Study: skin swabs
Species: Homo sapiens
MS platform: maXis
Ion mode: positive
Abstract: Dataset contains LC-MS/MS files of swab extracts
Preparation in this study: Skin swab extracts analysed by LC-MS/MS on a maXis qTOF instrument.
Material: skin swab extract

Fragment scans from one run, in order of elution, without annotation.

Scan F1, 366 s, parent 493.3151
92.049 = 4
133.084 = 3
186.991 = 2
200.125 = 2
245.127 = 2
254.243 = 11
255.251 = 7
263.005 = 2
263.236 = 3
278.219 = 2
297.235 = 2
323.115 = 2
331.174 = 2
340.253 = 4
341.200 = 7
389.258 = 2
411.181 = 2
413.225 = 2
424.184 = 4
430.507 = 2
435.143 = 2
440.162 = 2
442.194 = 3
452.192 = 2
458.113 = 3
473.324 = 2
482.260 = 2
493.314 = 100

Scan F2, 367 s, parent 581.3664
87.045 = 8
99.079 = 7
133.084 = 7
134.091 = 8
163.135 = 7
177.115 = 7
181.159 = 9
185.151 = 7
215.158 = 11
227.196 = 8
231.106 = 8
235.127 = 7
241.239 = 9
259.227 = 9
312.207 = 7
327.195 = 7
341.211 = 7
351.239 = 9
356.133 = 7
358.687 = 10
359.181 = 8
465.334 = 7
493.750 = 8
535.348 = 11
539.336 = 7
566.432 = 6
574.852 = 7
581.368 = 100

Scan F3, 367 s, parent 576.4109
117.090 = 31
123.119 = 27
133.077 = 27
147.098 = 17
175.133 = 17
177.111 = 38
215.141 = 23
263.181 = 18
277.095 = 19
310.200 = 28
321.097 = 18
333.163 = 24
341.202 = 18
373.332 = 21
427.201 = 19
428.331 = 100
438.317 = 18
439.320 = 19
446.273 = 20
459.027 = 17
479.250 = 18
495.382 = 18
497.241 = 18
521.402 = 17
525.280 = 20
558.382 = 19
560.393 = 19
576.407 = 87

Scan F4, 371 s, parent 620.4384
101.073 = 14
131.061 = 12
133.090 = 23
134.088 = 16
165.088 = 22
166.091 = 12
191.095 = 17
206.135 = 17
209.118 = 10
212.105 = 10
226.002 = 10
240.234 = 10
248.980 = 8
249.885 = 10
268.980 = 9
274.970 = 10
321.239 = 20
351.238 = 12
391.680 = 10
393.961 = 9
425.209 = 10
472.363 = 38
474.379 = 11
496.026 = 10
539.991 = 12
576.438 = 10
603.419 = 11
620.432 = 100

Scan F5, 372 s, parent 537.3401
101.056 = 4
133.082 = 11
139.103 = 4
149.113 = 3
155.103 = 4
173.103 = 4
189.037 = 5
223.151 = 4
226.088 = 7
227.118 = 4
229.204 = 5
232.123 = 3
305.218 = 3
327.198 = 3
331.290 = 4
374.323 = 3
375.239 = 4
385.289 = 5
386.291 = 3
397.759 = 8
399.308 = 4
422.129 = 4
457.331 = 4
459.293 = 7
479.263 = 4
517.297 = 4
535.332 = 4
537.337 = 100

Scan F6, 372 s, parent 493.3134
101.059 = 6
106.075 = 5
171.171 = 6
175.135 = 4
177.104 = 6
183.178 = 5
185.193 = 7
194.887 = 4
199.089 = 6
226.093 = 4
237.223 = 5
240.121 = 11
245.149 = 4
249.173 = 7
256.248 = 6
273.259 = 6
363.319 = 5
369.259 = 5
373.208 = 12
415.271 = 5
417.223 = 11
419.166 = 4
420.164 = 6
425.185 = 6
436.244 = 4
462.188 = 4
466.204 = 5
493.311 = 100

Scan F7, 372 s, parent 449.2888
133.088 = 11
172.171 = 4
195.121 = 5
198.085 = 5
205.146 = 12
219.127 = 3
225.056 = 5
227.208 = 5
228.189 = 5
229.208 = 6
240.978 = 5
245.256 = 3
252.927 = 6
252.951 = 4
274.241 = 5
304.174 = 5
342.210 = 4
342.237 = 3
355.270 = 3
369.305 = 7
372.154 = 3
384.161 = 5
393.197 = 4
420.167 = 7
421.164 = 3
429.084 = 3
444.172 = 4
449.288 = 100

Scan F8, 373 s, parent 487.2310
81.070 = 3
89.058 = 4
107.086 = 4
121.064 = 2
165.089 = 3
183.171 = 4
222.109 = 3
227.205 = 4
228.198 = 5
240.170 = 3
253.194 = 4
265.184 = 4
281.178 = 3
349.196 = 4
365.149 = 4
367.284 = 4
384.280 = 5
401.169 = 5
407.271 = 3
408.363 = 24
409.370 = 4
419.173 = 3
439.169 = 3
442.180 = 3
470.339 = 3
471.353 = 3
484.363 = 3
487.229 = 100

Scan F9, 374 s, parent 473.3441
100.046 = 5
121.101 = 5
125.130 = 4
133.085 = 6
136.120 = 6
179.051 = 6
184.024 = 5
199.110 = 5
201.130 = 4
209.152 = 4
217.188 = 6
217.995 = 4
227.200 = 20
249.112 = 5
255.164 = 4
287.167 = 4
288.164 = 7
337.251 = 5
370.168 = 5
373.161 = 5
387.139 = 10
410.176 = 5
428.161 = 8
434.308 = 5
455.346 = 8
471.301 = 6
471.344 = 7
473.345 = 100

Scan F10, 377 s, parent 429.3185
106.130 = 1
109.092 = 3
128.156 = 3
133.079 = 4
165.090 = 2
183.172 = 2
222.150 = 2
227.198 = 11
228.176 = 2
228.198 = 1
257.183 = 2
268.159 = 2
276.253 = 2
286.176 = 2
307.233 = 2
310.310 = 2
324.331 = 1
349.102 = 2
367.959 = 2
369.164 = 2
373.179 = 3
386.326 = 2
390.125 = 2
394.224 = 1
409.162 = 2
427.161 = 3
427.379 = 2
429.318 = 100

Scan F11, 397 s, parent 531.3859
89.036 = 2
89.057 = 3
133.100 = 2
159.135 = 2
165.074 = 3
167.109 = 2
177.113 = 2
181.097 = 2
215.194 = 2
228.122 = 2
229.221 = 2
241.138 = 2
247.212 = 3
254.244 = 6
282.293 = 2
283.188 = 2
324.158 = 3
335.255 = 3
362.245 = 2
375.311 = 2
403.196 = 3
403.227 = 3
435.360 = 3
462.271 = 2
473.323 = 2
528.426 = 2
529.361 = 6
531.383 = 100

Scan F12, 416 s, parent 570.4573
89.059 = 6
117.068 = 7
133.087 = 36
166.091 = 6
177.111 = 25
185.149 = 6
186.198 = 9
205.136 = 9
224.134 = 9
228.121 = 7
229.215 = 7
236.146 = 7
310.763 = 7
327.207 = 7
341.203 = 8
351.229 = 7
371.233 = 31
372.231 = 9
373.232 = 6
385.205 = 6
443.193 = 6
444.280 = 7
453.322 = 6
492.346 = 8
552.295 = 7
553.426 = 21
568.359 = 20
570.458 = 100
